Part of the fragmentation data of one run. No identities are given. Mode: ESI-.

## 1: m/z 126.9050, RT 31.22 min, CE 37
mass|intensity
126.9051|100

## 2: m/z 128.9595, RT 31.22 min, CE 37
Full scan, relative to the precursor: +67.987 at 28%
mass|intensity
87.7880|60
72.3401|100
60.6459|58
59.8918|63
55.6339|52

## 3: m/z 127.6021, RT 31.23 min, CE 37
mass|intensity
104.0146|92
57.0681|100
53.9564|85

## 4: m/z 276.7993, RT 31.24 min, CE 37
mass|intensity
276.7996|85
126.9052|100

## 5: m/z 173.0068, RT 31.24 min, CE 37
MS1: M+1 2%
mass|intensity
154.9476|37
75.0087|100

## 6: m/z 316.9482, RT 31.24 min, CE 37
mass|intensity
126.9051|100
112.9857|29

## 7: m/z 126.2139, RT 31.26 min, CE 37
mass|intensity
126.2130|100
80.0088|50
69.8808|50

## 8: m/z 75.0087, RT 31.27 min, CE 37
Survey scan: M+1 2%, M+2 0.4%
mass|intensity
75.0088|100
72.9931|7

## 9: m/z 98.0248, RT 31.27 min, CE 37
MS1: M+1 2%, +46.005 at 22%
mass|intensity
98.0249|100
78.4955|70
76.8343|67
72.6884|97
62.4345|78
58.8238|62
53.2467|62
51.0657|72
50.1619|69

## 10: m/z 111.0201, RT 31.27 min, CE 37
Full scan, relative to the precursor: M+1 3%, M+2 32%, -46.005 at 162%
mass|intensity
111.0202|100
98.8413|57
96.6895|45
90.9156|46
89.2138|48
76.1927|60
74.6333|61
60.8813|48
55.3794|45
54.6644|50

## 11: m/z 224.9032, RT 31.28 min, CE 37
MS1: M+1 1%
mass|intensity
126.9051|100

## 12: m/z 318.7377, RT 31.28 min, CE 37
mass|intensity
318.7378|100
173.0364|1
126.9050|30
72.1036|2

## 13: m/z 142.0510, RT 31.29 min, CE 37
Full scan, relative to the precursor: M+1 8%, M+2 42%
mass|intensity
90.4762|100
85.0298|90
79.3202|88
73.3299|80
65.1110|82
64.8220|74
62.8226|79
60.4551|76

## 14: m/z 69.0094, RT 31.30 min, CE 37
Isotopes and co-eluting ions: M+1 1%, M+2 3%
mass|intensity
69.0094|100
51.9940|4
50.1653|4

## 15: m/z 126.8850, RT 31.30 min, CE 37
mass|intensity
127.0514|1
126.9051|100

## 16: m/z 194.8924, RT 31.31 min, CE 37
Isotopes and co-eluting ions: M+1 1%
mass|intensity
194.8929|5
126.9052|100

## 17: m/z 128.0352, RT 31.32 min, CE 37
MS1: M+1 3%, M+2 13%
mass|intensity
128.0353|100
98.1917|9
90.7635|8
72.3448|15
69.8056|8
60.9808|8

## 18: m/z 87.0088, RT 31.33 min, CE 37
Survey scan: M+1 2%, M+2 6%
mass|intensity
87.0088|100
81.1606|99
75.5439|91
66.6724|90
60.8742|92
51.4740|91

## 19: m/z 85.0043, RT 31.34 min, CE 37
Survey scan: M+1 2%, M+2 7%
mass|intensity
85.0044|100
72.6192|1
72.5726|2
65.9427|1
57.9932|8

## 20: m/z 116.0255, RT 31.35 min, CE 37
mass|intensity
116.0257|100
92.0211|11
89.0146|72

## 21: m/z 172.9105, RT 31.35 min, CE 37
mass|intensity
154.9475|25
75.0088|100

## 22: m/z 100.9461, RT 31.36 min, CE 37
mass|intensity
100.9462|100
84.9512|2
72.0895|1

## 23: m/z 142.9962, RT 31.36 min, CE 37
mass|intensity
139.9987|5
97.0675|5
75.0087|100
59.9947|4

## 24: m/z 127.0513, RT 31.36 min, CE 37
mass|intensity
127.0494|1
126.9051|100

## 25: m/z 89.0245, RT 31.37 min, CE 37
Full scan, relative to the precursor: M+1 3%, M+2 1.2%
mass|intensity
89.0245|100
71.9819|7
71.0138|4
50.5396|3

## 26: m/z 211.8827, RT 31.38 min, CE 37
mass|intensity
211.8832|4
126.9051|100

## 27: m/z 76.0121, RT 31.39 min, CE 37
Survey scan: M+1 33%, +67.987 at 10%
mass|intensity
76.0120|100
72.9492|7
54.2730|7

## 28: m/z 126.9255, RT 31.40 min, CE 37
mass|intensity
126.9051|100

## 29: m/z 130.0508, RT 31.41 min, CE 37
mass|intensity
108.2149|85
85.6045|97
75.5178|84
74.0941|92
68.1758|100
61.9884|100
58.4808|81
55.1209|90

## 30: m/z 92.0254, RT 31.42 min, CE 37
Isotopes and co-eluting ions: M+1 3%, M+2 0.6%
mass|intensity
92.0254|35
65.0145|100

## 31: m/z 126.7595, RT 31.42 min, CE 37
mass|intensity
126.9050|100

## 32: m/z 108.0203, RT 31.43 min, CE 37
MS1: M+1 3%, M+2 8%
mass|intensity
106.5004|21
90.0096|100
85.8522|20
72.3744|39
70.9477|20
55.8437|20
51.1303|16

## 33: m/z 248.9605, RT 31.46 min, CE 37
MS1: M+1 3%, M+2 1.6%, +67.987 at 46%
mass|intensity
126.9054|21
112.9860|58
98.9491|100

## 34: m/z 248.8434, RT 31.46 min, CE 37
mass|intensity
248.8437|10
145.9050|4
126.9052|22
112.9857|63
98.9491|100

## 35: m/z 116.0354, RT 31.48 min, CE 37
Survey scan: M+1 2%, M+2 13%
mass|intensity
102.2680|12
98.5205|10
98.0247|16
89.0147|100
85.2494|12

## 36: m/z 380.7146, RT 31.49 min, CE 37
mass|intensity
380.7144|11
126.9050|100

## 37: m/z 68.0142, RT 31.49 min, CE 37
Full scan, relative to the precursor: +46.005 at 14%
mass|intensity
68.0142|100
52.0397|5
50.2428|5
50.0033|91

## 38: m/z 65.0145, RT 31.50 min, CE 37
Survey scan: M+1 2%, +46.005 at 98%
mass|intensity
65.0144|100
64.0066|4

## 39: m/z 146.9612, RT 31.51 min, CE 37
mass|intensity
135.8499|24
100.6906|24
97.3898|27
86.6949|20
71.2501|100
59.4031|21
55.9374|19

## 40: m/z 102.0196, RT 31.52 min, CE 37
mass|intensity
75.0720|85
72.7539|100
64.8924|85

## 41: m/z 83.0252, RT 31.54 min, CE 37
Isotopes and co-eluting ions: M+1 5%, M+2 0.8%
mass|intensity
83.0252|100
72.3706|6
71.0004|4

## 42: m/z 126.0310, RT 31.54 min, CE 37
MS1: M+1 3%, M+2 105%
mass|intensity
126.0313|100
93.1853|23
73.7280|31
72.5130|44
70.0277|23
66.8981|22
65.5875|22
58.2064|24

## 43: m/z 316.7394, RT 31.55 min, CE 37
mass|intensity
316.7395|100
126.9050|28
112.9859|9

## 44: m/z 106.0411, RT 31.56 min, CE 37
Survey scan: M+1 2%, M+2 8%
mass|intensity
106.0411|100
82.9436|5
75.6386|5
65.0144|24

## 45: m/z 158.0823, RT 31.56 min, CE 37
mass|intensity
158.0824|99
134.6513|61
129.6744|60
118.3612|57
84.7891|55
72.0455|100
61.1627|65

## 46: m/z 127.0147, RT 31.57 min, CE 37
mass|intensity
126.9051|100

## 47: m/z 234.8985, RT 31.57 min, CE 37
mass|intensity
126.9052|100
85.0044|27

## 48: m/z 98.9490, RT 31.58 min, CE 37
mass|intensity
98.9491|100
82.9542|5

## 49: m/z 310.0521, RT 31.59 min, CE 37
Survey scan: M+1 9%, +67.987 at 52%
mass|intensity
174.0781|37
170.0442|92
126.9050|24
102.0562|100
66.9894|14

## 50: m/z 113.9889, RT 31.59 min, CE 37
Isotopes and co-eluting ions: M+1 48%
mass|intensity
70.9946|100
61.7631|97
60.0992|87

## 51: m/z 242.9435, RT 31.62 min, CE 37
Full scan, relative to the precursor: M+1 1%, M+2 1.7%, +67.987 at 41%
mass|intensity
174.9564|100
146.9614|53
118.9665|20
70.9583|16

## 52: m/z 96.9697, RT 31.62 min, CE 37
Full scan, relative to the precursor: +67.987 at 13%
mass|intensity
88.1418|8
78.9590|100
60.9129|7
54.6314|6

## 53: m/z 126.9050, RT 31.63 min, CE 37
mass|intensity
126.9052|100

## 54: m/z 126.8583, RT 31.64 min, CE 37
mass|intensity
126.9051|100

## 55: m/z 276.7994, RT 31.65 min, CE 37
mass|intensity
276.7996|91
126.9051|100

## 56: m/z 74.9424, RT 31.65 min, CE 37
mass|intensity
72.9932|100

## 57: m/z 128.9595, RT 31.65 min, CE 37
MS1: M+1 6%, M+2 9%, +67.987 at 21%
mass|intensity
122.2093|85
116.0437|100
98.3631|93
82.1188|94
71.3491|78
70.7973|83
63.2189|79

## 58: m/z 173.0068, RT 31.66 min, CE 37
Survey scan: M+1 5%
mass|intensity
154.9475|30
75.0088|100

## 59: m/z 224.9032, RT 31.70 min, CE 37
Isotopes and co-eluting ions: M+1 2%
mass|intensity
126.9051|100

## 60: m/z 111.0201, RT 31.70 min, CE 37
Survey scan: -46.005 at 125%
mass|intensity
111.0202|100
108.1987|67

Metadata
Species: Mus musculus
Acquired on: Thermo Q Exactive Plus Orbitrap
Time: 60 min after glutamine
Genotype: GLS2 knockout
Treatment: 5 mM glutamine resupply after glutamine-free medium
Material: primary hepatocytes
Run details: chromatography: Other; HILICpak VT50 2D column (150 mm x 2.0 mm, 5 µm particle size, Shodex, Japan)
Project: GLS2KO vs WT mouse hepatocytes
Repository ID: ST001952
